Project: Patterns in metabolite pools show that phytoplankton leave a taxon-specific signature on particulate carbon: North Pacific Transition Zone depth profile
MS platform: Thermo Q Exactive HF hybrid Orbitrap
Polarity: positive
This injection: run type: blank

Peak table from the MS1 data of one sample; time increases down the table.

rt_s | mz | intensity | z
634 | 134.081 | 2.1e5 | -
634 | 107.017 | 1.2e5 | -
634 | 155.010 | 9.6e4 | -
634 | 317.134 | 7.6e4 | -
634 | 129.139 | 5.8e4 | -
634 | 794.567 | 3.8e4 | -
635 | 164.092 | 1.6e5 | -
635 | 210.076 | 3.8e4 | -
635 | 139.098 | 3.7e4 | -
636 | 174.087 | 1.6e5 | -
636 | 169.035 | 1.2e5 | -
636 | 220.118 | 8.0e4 | -
636 | 409.014 | 7.9e4 | -
636 | 138.091 | 3.5e4 | -
636 | 210.081 | 1.9e5 | -
636 | 189.123 | 4.2e4 | -
638 | 151.087 | 1.6e5 | -
638 | 526.558 | 1.0e5 | -
638 | 415.558 | 6.9e4 | -
638 | 475.551 | 6.6e4 | 1
638 | 396.045 | 5.1e4 | -
639 | 242.052 | 1.2e5 | -
639 | 452.045 | 1.1e5 | -
639 | 601.070 | 5.3e4 | -
639 | 418.054 | 3.8e4 | -
640 | 88.064 | 1.5e5 | -
640 | 368.546 | 8.1e4 | -
640 | 559.050 | 7.0e4 | -
640 | 84.058 | 6.4e4 | -
640 | 469.560 | 4.7e4 | -
640 | 137.071 | 3.6e4 | -
641 | 421.549 | 2.2e5 | -
641 | 525.559 | 1.0e5 | -
641 | 524.560 | 9.0e4 | -
641 | 528.553 | 6.2e4 | -
641 | 447.551 | 5.7e4 | -
641 | 204.123 | 5.5e4 | -
641 | 549.564 | 4.8e4 | -
641 | 178.041 | 4.5e4 | -
641 | 820.072 | 3.8e4 | -
642 | 471.557 | 1.7e5 | -
642 | 474.553 | 1.1e5 | -
642 | 309.551 | 7.6e4 | -
642 | 423.546 | 5.0e4 | -
642 | 185.140 | 4.3e4 | -
642 | 195.077 | 4.2e4 | -
642 | 312.047 | 3.3e4 | -
643 | 98.985 | 9.0e4 | -
643 | 140.011 | 6.6e4 | -
643 | 419.052 | 5.6e4 | -
643 | 339.547 | 3.6e4 | -
644 | 160.108 | 1.8e5 | -
644 | 473.554 | 1.5e5 | -
644 | 167.074 | 6.1e4 | -
644 | 169.028 | 3.8e4 | -
644 | 603.566 | 3.6e4 | -
645 | 558.051 | 1.9e5 | -
645 | 183.035 | 7.4e4 | -
645 | 725.049 | 6.3e4 | -
645 | 654.072 | 6.1e4 | -
645 | 245.150 | 5.9e4 | -
645 | 659.068 | 4.2e4 | -
645 | 421.049 | 4.1e4 | -
645 | 262.092 | 3.9e4 | -
645 | 139.098 | 3.9e4 | -
645 | 523.562 | 3.4e4 | -
645 | 346.038 | 3.3e4 | -
646 | 115.123 | 2.3e5 | -
646 | 555.555 | 1.7e5 | -
646 | 611.054 | 1.5e5 | -
646 | 505.048 | 1.2e5 | -
646 | 606.561 | 1.2e5 | -
646 | 232.044 | 1.2e5 | -
646 | 607.560 | 8.2e4 | -
646 | 105.091 | 7.6e4 | -
646 | 870.579 | 7.5e4 | -
646 | 582.556 | 5.8e4 | -
646 | 196.181 | 5.6e4 | -
646 | 284.048 | 4.5e4 | -
646 | 293.106 | 4.3e4 | -
646 | 115.087 | 4.3e4 | -
646 | 291.038 | 4.1e4 | -
647 | 416.556 | 1.9e5 | -
647 | 656.070 | 1.9e5 | -
647 | 363.553 | 1.7e5 | -
647 | 397.044 | 1.2e5 | -
647 | 422.548 | 1.1e5 | -
647 | 740.567 | 1.0e5 | -
647 | 602.068 | 1.0e5 | -
647 | 815.079 | 7.5e4 | -
647 | 227.514 | 5.6e4 | -
647 | 100.087 | 5.6e4 | -
647 | 396.046 | 5.0e4 | -
647 | 153.139 | 3.8e4 | -
647 | 507.046 | 3.6e4 | -
647 | 444.556 | 3.5e4 | -
648 | 578.562 | 1.5e5 | -
648 | 823.067 | 1.3e5 | -
648 | 527.556 | 9.3e4 | -
648 | 269.125 | 9.1e4 | -
648 | 794.568 | 5.8e4 | -
648 | 286.045 | 5.5e4 | -
648 | 144.066 | 3.7e4 | -
648 | 664.058 | 1.3e5 | -
648 | 89.043 | 1.1e5 | -
648 | 73.035 | 8.8e4 | -
648 | 556.554 | 8.3e4 | 1
648 | 103.834 | 8.0e4 | -
648 | 445.554 | 5.6e4 | -
648 | 141.066 | 5.4e4 | -
648 | 612.052 | 5.1e4 | -
648 | 609.557 | 4.2e4 | -
649 | 821.070 | 2.2e5 | -
649 | 819.073 | 1.8e5 | -
649 | 579.560 | 1.8e5 | -
649 | 872.575 | 1.4e5 | -
649 | 817.077 | 1.4e5 | -
649 | 550.562 | 1.3e5 | -
649 | 314.544 | 1.1e5 | -
649 | 739.569 | 1.1e5 | -
649 | 605.563 | 1.0e5 | -
649 | 738.570 | 1.0e5 | -
649 | 741.566 | 9.9e4 | 1
649 | 604.564 | 7.5e4 | -
649 | 420.051 | 6.8e4 | -
649 | 254.198 | 5.6e4 | -
649 | 194.104 | 5.5e4 | -
649 | 661.061 | 5.4e4 | -
649 | 196.067 | 4.3e4 | -
649 | 418.054 | 3.6e4 | -
649 | 476.549 | 3.5e4 | -
649 | 827.062 | 3.2e4 | -
650 | 344.041 | 2.2e5 | -
650 | 71.038 | 2.0e5 | -
650 | 873.574 | 1.7e5 | -
650 | 289.041 | 1.6e5 | -
650 | 825.064 | 8.7e4 | -
650 | 868.081 | 8.6e4 | -
650 | 577.563 | 7.8e4 | -
650 | 124.076 | 6.9e4 | -
650 | 157.097 | 6.2e4 | -
650 | 90.061 | 6.1e4 | -
650 | 194.070 | 3.4e4 | -
651 | 551.561 | 2.3e5 | -
651 | 472.555 | 2.0e5 | -
651 | 874.572 | 1.8e5 | 1
651 | 869.081 | 1.8e5 | -
651 | 128.118 | 1.7e5 | -
651 | 367.547 | 1.7e5 | -
651 | 394.049 | 1.4e5 | -
651 | 470.559 | 1.3e5 | -
651 | 580.559 | 1.2e5 | -
651 | 498.057 | 1.2e5 | -
651 | 548.066 | 1.2e5 | -
651 | 710.571 | 1.1e5 | -
651 | 871.577 | 9.3e4 | -
651 | 138.103 | 8.6e4 | -
651 | 722.052 | 8.6e4 | -
651 | 659.061 | 7.8e4 | -
651 | 119.053 | 7.6e4 | -
651 | 234.041 | 7.5e4 | -
651 | 608.558 | 6.9e4 | -
651 | 230.150 | 5.6e4 | -
651 | 791.572 | 4.7e4 | -
651 | 315.543 | 4.4e4 | -
652 | 310.550 | 2.1e5 | -
652 | 390.055 | 1.1e5 | -
652 | 581.557 | 1.0e5 | -
652 | 230.047 | 8.5e4 | -
652 | 82.066 | 6.2e4 | -
652 | 709.571 | 5.9e4 | -
652 | 792.573 | 5.6e4 | -
652 | 737.572 | 5.5e4 | -
652 | 343.042 | 5.4e4 | -
652 | 793.571 | 5.4e4 | -
652 | 666.055 | 5.1e4 | -
652 | 61.011 | 3.6e4 | -
653 | 85.077 | 2.1e5 | -
653 | 86.097 | 1.4e5 | -
653 | 63.027 | 6.8e4 | -
654 | 144.113 | 1.7e5 | -
654 | 134.118 | 8.7e4 | -
654 | 168.961 | 4.3e4 | -
655 | 209.988 | 1.2e5 | -
655 | 120.102 | 5.8e4 | -
655 | 311.116 | 5.5e4 | -
655 | 89.024 | 4.8e4 | -
655 | 236.095 | 4.6e4 | -
655 | 122.060 | 3.5e4 | -
656 | 812.140 | 1.8e5 | -
656 | 213.094 | 1.7e5 | -
656 | 71.014 | 1.1e5 | -
656 | 178.456 | 1.1e5 | -
656 | 179.694 | 1.0e5 | -
656 | 192.123 | 9.6e4 | -
656 | 98.061 | 8.5e4 | -
656 | 158.981 | 7.5e4 | -
656 | 162.103 | 4.9e4 | -
656 | 96.081 | 4.8e4 | -
657 | 105.043 | 1.8e5 | -
